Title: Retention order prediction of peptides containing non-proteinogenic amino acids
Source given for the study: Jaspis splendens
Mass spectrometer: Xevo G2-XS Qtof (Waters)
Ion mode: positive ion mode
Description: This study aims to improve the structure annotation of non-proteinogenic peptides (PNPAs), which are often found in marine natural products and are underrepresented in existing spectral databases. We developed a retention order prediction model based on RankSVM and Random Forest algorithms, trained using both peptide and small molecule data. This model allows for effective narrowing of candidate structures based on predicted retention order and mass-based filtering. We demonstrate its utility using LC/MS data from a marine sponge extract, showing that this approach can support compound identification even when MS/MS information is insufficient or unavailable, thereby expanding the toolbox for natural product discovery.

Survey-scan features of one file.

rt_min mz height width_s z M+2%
11.00 403.226 2.8e2 1 - -
11.01 551.507 3.5e2 3 - -
11.01 149.025 4.5e2 2 - -
11.01 111.019 4.4e2 1 - -
11.01 60.042 3.8e2 1 - -
11.01 136.020 3.6e2 6 - -
11.02 149.929 6.2e2 1 - -
11.02 171.147 3.3e2 2 - -
11.02 86.079 3.3e2 1 - -
11.02 570.453 3.1e2 1 - -
11.02 551.496 2.8e2 1 - -
11.02 149.934 5.0e2 0 - -
11.04 377.317 3.3e2 1 - -
11.04 111.018 3.0e2 1 - -
11.04 188.958 2.8e2 1 - -
11.04 482.401 3.5e2 1 - -
11.04 116.111 2.9e2 1 - -
11.04 526.430 3.4e2 3 - -
11.05 116.107 4.3e2 3 - -
11.05 149.931 5.4e2 3 - -
11.05 147.926 3.9e2 1 - -
11.05 60.045 4.9e2 2 - -
11.05 267.269 4.0e2 2 - -
11.05 136.024 3.9e2 1 - -
11.06 328.151 2.9e2 1 - -
11.06 1001.793 3.0e2 1 - -
11.06 281.248 3.4e2 1 - -
11.06 283.264 3.8e2 1 - -
11.06 377.326 2.7e2 2 - -
11.07 85.083 4.9e2 1 - -
11.07 824.766 3.7e2 1 - -
11.07 137.104 3.1e2 1 - -
11.08 147.927 3.9e2 1 - -
11.08 60.047 3.7e2 2 - -
11.08 115.087 3.9e2 2 - -
11.08 279.095 3.6e2 1 - -
11.08 144.980 3.0e2 3 - -
11.09 833.679 2.7e2 1 1 -
11.09 833.694 3.3e2 1 - -
11.10 185.116 3.8e2 2 - -
11.10 149.927 3.7e2 1 - -
11.10 116.103 2.8e2 1 - -
11.10 137.105 3.0e2 0 - -
11.10 88.078 3.8e2 1 - -
11.11 130.159 2.9e2 1 - -
11.12 149.932 4.3e2 1 - -
11.12 60.048 6.0e2 1 - -
11.12 147.931 4.6e2 2 - -
11.13 279.095 2.9e2 1 - -
11.13 149.930 3.4e2 1 - -
11.13 144.981 3.8e2 1 - -
11.13 85.084 2.8e2 1 - -
11.14 102.090 6.6e2 4 - -
11.14 551.507 2.6e2 1 - -
11.14 144.982 3.5e2 3 - -
11.14 141.958 2.8e2 1 - -
11.15 111.024 2.7e2 1 - -
11.15 112.085 4.0e2 1 - -
11.15 60.047 3.3e2 1 - -
11.15 833.676 2.8e2 1 2 -
11.15 270.277 4.8e2 1 - -
11.16 149.929 2.9e2 1 - -
11.17 372.099 2.8e2 1 - -
11.17 834.195 4.5e2 3 - -
11.18 283.270 2.7e2 1 - -
11.18 833.687 4.1e2 2 1 -
11.19 88.077 4.4e2 1 - -
11.20 130.161 4.1e2 1 - -
11.20 60.045 6.5e2 2 - -
11.20 149.931 5.4e2 1 - -
11.20 336.326 4.2e2 1 - -
11.20 929.233 2.7e2 1 - -
11.21 833.697 2.9e2 3 - -
11.22 115.086 3.9e2 2 - -
11.22 60.048 3.9e2 1 - -
11.22 60.042 3.4e2 2 - -
11.22 147.930 4.3e2 3 - -
11.22 137.110 4.2e2 1 - -
11.22 137.105 3.0e2 1 - -
11.25 149.933 4.0e2 1 - -
11.25 279.094 3.2e2 2 - -
11.25 824.754 2.6e2 1 - -
11.26 137.106 3.6e2 2 - -
11.26 833.685 3.5e2 2 - -
11.26 60.042 4.5e2 0 - -
11.26 102.094 3.4e2 0 - -
11.26 907.242 2.9e2 1 - -
11.26 85.084 3.6e2 1 - -
11.27 141.960 2.7e2 1 - -
11.28 584.466 3.1e2 1 - -
11.28 102.073 2.7e2 1 - -
11.28 111.018 3.5e2 0 - -
11.28 834.694 3.0e2 1 - -
11.29 833.701 3.7e2 1 - -
11.29 1001.795 2.9e2 1 - -
11.29 834.190 4.2e2 2 - -
11.29 271.276 5.2e2 1 - -
11.29 672.527 2.9e2 1 - -
11.30 115.089 5.6e2 1 - -
11.30 833.675 6.2e2 1 - -
11.30 149.935 3.8e2 2 - -
11.30 102.090 6.6e2 3 - -
11.30 88.081 5.2e2 1 - -
11.31 540.444 4.1e2 2 - -
11.32 540.436 4.2e2 1 - -
11.32 115.086 5.2e2 4 - -
11.32 496.421 4.5e2 1 1 -
11.32 147.942 2.8e2 1 - -
11.33 137.110 3.8e2 2 - -
11.33 115.083 4.6e2 1 1 -
11.34 88.076 6.3e2 2 - -
11.34 137.103 3.3e2 1 - -
11.34 907.245 3.1e2 1 - -
11.34 929.254 3.2e2 2 - -
11.34 112.085 3.9e2 1 - -
11.34 149.925 3.3e2 1 - -
11.34 1023.806 2.9e2 0 - -
11.35 137.107 3.4e2 2 - -
11.35 833.697 3.1e2 1 - -
11.36 147.932 4.4e2 1 - -
11.37 906.751 2.7e2 1 - -
11.38 834.693 2.6e2 2 - -
11.38 149.931 4.8e2 1 - -
11.38 147.929 3.9e2 2 - -
11.38 628.191 3.5e2 1 - -
11.39 740.555 2.9e2 1 1 -
11.39 137.107 3.8e2 3 - -
11.39 697.527 2.8e2 1 - -
11.40 834.190 5.3e2 5 - -
11.40 833.682 3.2e2 3 - -
11.40 608.477 2.6e2 1 - -
11.41 149.929 4.8e2 3 - -
11.42 115.088 3.7e2 2 - -
11.42 147.930 4.0e2 2 - -
11.45 60.046 4.3e2 2 - -
11.45 1024.310 3.6e2 2 - -
11.45 1001.800 3.5e2 2 2 -
11.45 907.760 3.0e2 3 - -
11.45 149.933 5.5e2 3 - -
11.45 147.934 3.6e2 2 - -
11.45 834.686 3.3e2 2 - -
11.45 825.661 2.6e2 2 - -
11.45 85.083 4.5e2 2 - -
11.45 929.259 3.4e2 3 - -
11.45 112.086 3.4e2 3 - -
11.45 102.099 2.7e2 2 - -
11.46 60.044 5.8e2 1 - -
11.46 833.694 4.4e2 1 - -
11.47 834.696 4.3e2 1 - -
11.47 1046.345 3.0e2 0 - -
11.47 60.044 4.8e2 2 - -
11.47 115.085 5.9e2 1 - -
11.47 147.933 3.6e2 1 - -
11.47 906.736 2.9e2 2 - -
11.48 137.109 3.0e2 1 - -
11.48 85.086 3.1e2 1 - -
11.48 60.045 6.5e2 3 - -
11.48 101.076 4.3e2 1 - -
11.49 147.929 3.6e2 2 - -
11.49 885.223 3.3e2 1 - -
11.49 1045.821 3.1e2 1 - -
11.49 102.095 3.6e2 1 - -
11.50 824.773 3.1e2 1 - -
11.50 1024.307 2.6e2 1 - -
11.50 906.737 2.9e2 1 - -
11.50 1023.808 2.8e2 3 - -
11.50 279.097 2.8e2 1 - -
11.50 841.200 2.6e2 0 - -
11.51 60.049 3.7e2 1 - -
11.51 130.159 2.9e2 1 - -
11.52 60.043 4.2e2 1 - -
11.53 115.087 4.1e2 3 - -
11.53 907.216 2.9e2 1 - -
11.53 112.086 2.6e2 1 - -
11.54 102.099 2.9e2 1 - -
11.54 130.158 2.8e2 0 - -
11.55 1001.795 2.9e2 1 - -
11.55 115.085 4.7e2 1 - -
11.55 928.740 2.9e2 0 - -
11.55 85.083 4.0e2 1 - -
11.55 1002.284 2.7e2 1 - -
11.56 834.187 4.5e2 1 - -
11.56 906.736 3.6e2 2 - -
11.56 855.710 3.0e2 2 - -
11.56 833.696 4.4e2 1 - -
11.56 147.930 4.4e2 1 - -
11.56 1024.319 4.1e2 1 - -
11.56 392.288 5.9e2 1 - -
11.56 1002.826 3.0e2 0 - -
11.57 115.086 4.0e2 3 - -
11.57 167.033 6.4e2 2 - -
11.57 279.159 4.4e2 2 - -
11.58 88.078 6.0e2 1 - -
11.58 833.684 6.1e2 3 - -
11.59 137.108 2.8e2 1 - -
11.59 279.101 2.7e2 1 - -
11.59 834.199 4.5e2 1 - -
11.59 85.083 4.8e2 3 - -
11.59 130.158 2.8e2 1 - -
11.59 147.929 2.8e2 1 - -
11.60 115.089 5.6e2 1 - -
11.60 284.295 3.2e2 1 - -
11.60 906.721 2.8e2 1 - -
11.60 60.041 3.8e2 1 - -
11.60 149.929 3.4e2 1 - -
11.61 149.932 3.8e2 1 - -
11.61 834.698 5.1e2 1 - -
11.61 147.929 4.2e2 1 - -
11.61 112.088 3.2e2 1 - -
11.62 279.158 4.6e2 1 - -
11.62 1002.297 3.6e2 2 - -
11.63 147.930 3.4e2 1 - -
11.63 834.685 3.9e2 1 - -
11.64 144.980 2.9e2 0 - -
11.64 834.178 4.1e2 2 - -
11.64 149.928 3.2e2 3 - -
11.64 824.755 3.0e2 1 1 -
11.64 147.933 5.4e2 3 - -
11.65 137.106 4.2e2 3 - -
11.65 906.738 2.8e2 1 - -
11.65 833.691 5.8e2 5 - -
11.65 112.088 3.3e2 1 - -
11.66 115.087 5.0e2 3 - -
11.66 147.928 4.3e2 1 - -
11.66 703.223 2.8e2 2 - -
11.66 115.092 2.9e2 1 - -
11.66 88.079 4.8e2 1 - -
11.66 834.702 3.3e2 1 - -
11.67 102.088 6.2e2 1 - -
11.67 141.960 3.1e2 1 - -
11.67 88.071 2.8e2 1 - -
11.67 1023.809 2.7e2 2 2 -
11.67 1023.836 3.6e2 0 - -
11.67 112.085 2.9e2 2 - -
11.67 111.021 2.7e2 2 - -
11.68 1002.303 2.8e2 1 - -
11.68 1046.810 2.9e2 1 - -
11.68 60.048 4.4e2 1 - -
11.69 1002.792 3.1e2 1 - -
11.69 147.937 3.5e2 1 - -
11.69 115.086 4.2e2 1 - -
11.69 824.771 4.5e2 1 - -
11.69 702.211 2.8e2 2 - -
11.69 1119.376 2.7e2 1 - -
11.70 906.726 2.7e2 3 - -
11.71 149.931 5.1e2 2 - -
11.71 60.042 3.2e2 1 - -
11.71 906.742 4.0e2 2 2 -
11.72 88.073 5.2e2 2 - -
11.72 115.085 4.3e2 1 - -
11.72 1024.311 2.9e2 1 - -
11.73 60.044 5.2e2 3 - -
11.74 929.267 2.9e2 0 - -
11.74 1024.323 2.8e2 1 - -
11.74 147.932 4.4e2 3 - -
11.74 115.083 3.0e2 1 - -
11.74 824.777 2.7e2 1 - -
11.75 115.091 3.4e2 1 - -
11.75 1001.796 3.4e2 1 - -
11.75 824.765 2.8e2 2 - -
11.75 147.929 6.4e2 1 - -
11.75 88.078 6.3e2 1 - -
11.75 137.108 3.6e2 1 - -
11.75 144.982 3.4e2 1 - -
11.76 1046.321 2.8e2 1 - -
11.76 60.044 6.2e2 1 - -
11.76 833.701 3.5e2 1 - -
11.77 149.939 2.9e2 1 - -
11.77 115.086 4.8e2 1 - -
11.77 149.928 3.7e2 1 - -
11.78 137.104 3.4e2 2 - -
11.78 906.738 3.1e2 1 - -
11.78 1045.822 2.9e2 1 - -
11.78 1001.805 2.8e2 1 - -
11.78 147.937 3.0e2 1 - -
11.79 102.096 5.7e2 1 - -
11.79 907.232 3.0e2 1 - -
11.79 147.930 4.0e2 2 - -
11.80 833.677 4.6e2 1 - -
11.81 137.107 2.6e2 1 - -
11.81 115.085 3.6e2 3 - -
11.81 149.933 3.1e2 1 - -
11.82 907.242 3.6e2 3 - -
11.83 824.767 4.2e2 1 - -
11.83 855.709 2.6e2 1 - -
11.83 112.085 3.0e2 1 - -
11.83 60.051 2.7e2 1 - -
11.83 885.227 2.6e2 1 - -
11.83 419.313 2.6e2 1 - -
11.83 60.041 3.5e2 1 - -
11.83 834.680 3.4e2 1 - -
11.84 1023.820 3.9e2 1 - -
11.84 824.784 3.6e2 1 - -
11.85 834.191 5.7e2 1 - -
11.85 137.107 3.2e2 3 - -
11.85 834.719 4.0e2 1 - -
11.85 1002.280 5.1e2 1 - -
11.85 833.685 6.3e2 2 - -
11.85 834.703 3.8e2 2 - -
11.86 906.764 2.8e2 1 - -
11.86 1024.329 2.7e2 1 - -
11.86 60.048 3.6e2 2 - -
11.87 141.957 3.2e2 1 - -
11.87 137.105 3.0e2 1 - -
11.87 149.931 5.6e2 6 - -
11.87 419.321 3.2e2 1 - -
11.88 834.687 5.9e2 2 - -
11.88 824.756 3.3e2 1 - -
11.88 907.226 3.4e2 3 - -
11.88 834.195 6.1e2 2 - -
11.89 1023.800 2.6e2 1 - -
11.90 419.314 3.5e2 2 - -
11.90 1024.320 3.3e2 1 - -
11.90 906.738 3.0e2 1 - -
11.90 1001.797 3.2e2 1 - -
11.90 137.105 2.9e2 1 - -
11.90 115.080 2.7e2 1 - -
11.91 834.689 3.3e2 2 - -
11.91 1002.304 3.1e2 1 - -
11.91 833.688 6.3e2 3 2 -
11.92 141.959 2.9e2 3 - -
11.93 149.930 3.6e2 3 - -
11.93 101.078 6.5e2 1 - -
11.93 85.083 5.8e2 1 - -
11.93 833.699 4.8e2 1 - -
11.94 610.182 2.9e2 4 - -
11.94 60.045 5.2e2 3 - -
11.94 1001.800 3.6e2 2 - -
11.94 834.206 3.4e2 1 - -
11.94 1024.808 4.8e2 2 - -
11.96 907.232 3.2e2 2 - -
11.97 112.086 3.1e2 3 - -
11.97 824.750 3.4e2 2 - -
11.97 833.690 5.4e2 2 - -
11.97 228.197 4.2e2 1 - -
11.98 610.190 3.0e2 1 - -
11.98 88.072 3.7e2 1 - -
11.98 321.314 2.7e2 2 - -
11.98 149.932 4.0e2 1 - -
11.99 228.194 3.0e2 1 - -
11.99 1045.812 2.7e2 1 2 -
11.99 149.929 4.2e2 3 - -
11.99 102.087 4.0e2 1 - -
11.99 834.704 2.9e2 2 - -
12.00 1024.314 2.7e2 1 - -
12.00 115.085 6.0e2 2 - -
12.01 834.688 3.5e2 1 - -
12.01 907.239 3.3e2 2 - -
12.01 115.089 3.6e2 1 - -
12.02 147.935 5.3e2 1 - -
12.02 149.933 4.7e2 3 - -
12.02 1001.771 2.8e2 1 - -
12.03 88.070 2.6e2 1 - -
12.03 929.265 3.2e2 1 - -
12.03 1046.834 3.1e2 1 - -
12.03 88.084 3.4e2 0 - -
12.04 88.074 6.3e2 1 - -
12.04 979.803 3.1e2 1 - -
12.04 1001.794 2.6e2 1 - -
12.04 1002.279 3.5e2 1 - -
12.04 85.084 4.5e2 1 - -
12.05 60.047 5.6e2 1 - -
12.05 906.736 2.9e2 1 - -
12.05 1023.815 3.9e2 2 - -
12.06 1001.795 2.7e2 1 2 -
12.07 279.094 3.1e2 3 - -
12.07 824.757 3.4e2 1 - -
12.07 907.236 3.2e2 2 - -
12.07 102.095 5.0e2 1 - -
12.08 88.077 6.5e2 1 - -
12.08 60.044 5.7e2 2 - -
12.09 834.178 4.3e2 1 - -
12.09 130.157 2.7e2 1 - -
12.09 137.109 2.9e2 1 - -
12.10 1001.785 2.8e2 2 1 -
12.10 115.086 4.7e2 2 - -
12.10 1002.299 3.8e2 0 - -
12.10 112.086 3.2e2 1 - -
12.10 137.105 3.4e2 3 - -
12.10 907.256 2.7e2 2 - -
12.10 171.152 2.9e2 1 - -
12.11 834.686 3.2e2 2 - -
12.11 149.932 4.1e2 1 - -
12.11 764.532 3.7e2 1 - -
12.11 928.748 3.6e2 0 - -
12.11 1068.354 2.7e2 1 - -
12.12 1024.322 4.3e2 1 - -
12.12 834.700 3.6e2 1 - -
12.12 907.229 2.9e2 1 - -
12.12 88.079 4.4e2 1 - -
12.12 906.740 2.8e2 2 - -
12.13 60.049 4.1e2 1 - -
12.13 115.093 3.4e2 1 - -
12.13 137.108 4.3e2 1 - -
12.13 338.344 4.1e2 1 - -
12.13 124.085 2.6e2 1 - -
12.13 147.930 4.8e2 2 - -
12.13 907.745 4.1e2 1 - -
12.14 137.105 2.6e2 1 - -
12.14 764.547 3.1e2 1 1 -
